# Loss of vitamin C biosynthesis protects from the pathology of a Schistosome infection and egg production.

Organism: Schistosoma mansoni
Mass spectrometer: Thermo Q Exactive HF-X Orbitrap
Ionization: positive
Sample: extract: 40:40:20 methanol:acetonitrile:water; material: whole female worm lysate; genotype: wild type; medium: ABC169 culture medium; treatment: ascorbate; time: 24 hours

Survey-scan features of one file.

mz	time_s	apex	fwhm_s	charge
481.986	644	2.3e5	10	-
294.057	644	1.6e5	9	-
654.058	644	1.5e5	13	-
320.995	644	1.1e5	10	-
314.987	644	1.0e5	10	-
213.123	644	8.3e4	5	-
297.081	644	6.3e4	22	-
402.986	644	5.6e4	6	-
336.969	646	9.3e4	12	-
152.056	647	3.8e5	13	-
503.968	647	1.2e5	10	-
225.402	647	1.1e5	21	-
466.012	648	7.6e5	12	1
507.026	648	1.1e5	13	-
820.802	648	8.8e4	8	-
857.670	648	4.6e4	14	-
195.112	649	9.2e4	44	-
522.930	649	8.4e4	14	-
167.081	649	7.3e4	28	-
111.044	649	6.9e4	80	-
81.070	649	5.9e4	8	-
150.058	649	5.7e4	13	-
810.599	649	5.1e4	18	-
502.000	650	5.5e5	12	1
212.100	650	1.5e5	25	-
139.050	650	8.4e4	36	-
523.970	650	8.2e4	12	-
547.970	651	5.7e5	10	1
506.944	651	4.0e5	10	1
506.956	651	2.7e5	12	-
528.938	651	9.3e4	10	-
239.148	651	7.1e4	16	-
240.011	651	5.4e4	21	-
382.043	651	4.5e4	13	-
484.974	652	1.9e6	12	1
306.074	652	1.5e5	12	-
528.925	652	1.2e5	10	-
563.948	652	1.0e5	5	-
158.081	652	9.3e4	35	-
193.133	652	6.2e4	20	-
193.001	652	5.8e4	15	-
403.177	652	5.6e4	10	-
107.060	652	4.6e4	7	-
212.164	652	4.0e4	13	-
255.164	654	2.0e5	37	-
248.058	654	9.5e4	68	-
228.232	654	7.4e4	8	-
199.039	654	7.2e4	31	-
190.049	654	4.7e4	7	-
130.086	655	2.1e5	30	-
97.028	655	1.0e5	22	-
118.064	655	8.4e4	21	-
271.181	655	7.3e4	25	-
275.978	655	4.3e4	10	-
183.061	656	9.6e4	33	-
215.015	657	2.7e5	9	-
275.024	657	1.4e5	13	-
779.967	657	7.8e4	12	-
148.096	657	7.3e4	25	-
230.989	657	7.1e4	7	-
109.101	657	6.5e4	32	-
365.206	657	6.5e4	15	-
252.971	658	2.9e5	10	-
297.056	658	1.7e5	12	-
310.008	658	8.7e4	8	-
102.034	658	6.7e4	12	-
405.198	658	6.5e4	23	-
274.953	658	5.9e4	10	-
483.990	659	7.8e5	10	1
236.997	659	3.7e5	12	-
316.050	659	2.3e5	13	-
297.006	659	9.9e4	8	-
256.029	659	9.3e4	9	-
239.105	659	8.6e4	21	-
258.979	659	7.9e4	8	-
116.094	659	7.8e4	15	-
176.994	659	7.6e4	8	-
546.985	659	5.6e4	8	-
70.065	660	8.1e5	22	-
70.066	660	1.8e5	16	-
779.608	660	1.8e5	28	-
869.203	660	1.2e5	12	-
505.972	660	1.0e5	12	-
820.805	660	9.0e4	10	-
777.757	660	8.3e4	14	-
166.051	660	8.2e4	13	-
194.081	660	7.7e4	20	-
212.102	660	7.7e4	10	-
81.070	660	7.4e4	25	-
331.044	660	6.9e4	23	-
115.086	662	1.0e6	16	-
243.026	662	2.6e5	13	-
505.959	662	2.1e5	12	-
155.081	662	5.5e4	13	-
212.089	663	1.1e5	16	-
129.102	663	7.5e4	18	-
112.075	663	6.1e4	5	-
118.083	664	1.4e5	10	-
156.072	664	9.8e4	10	-
200.128	664	5.7e4	10	-
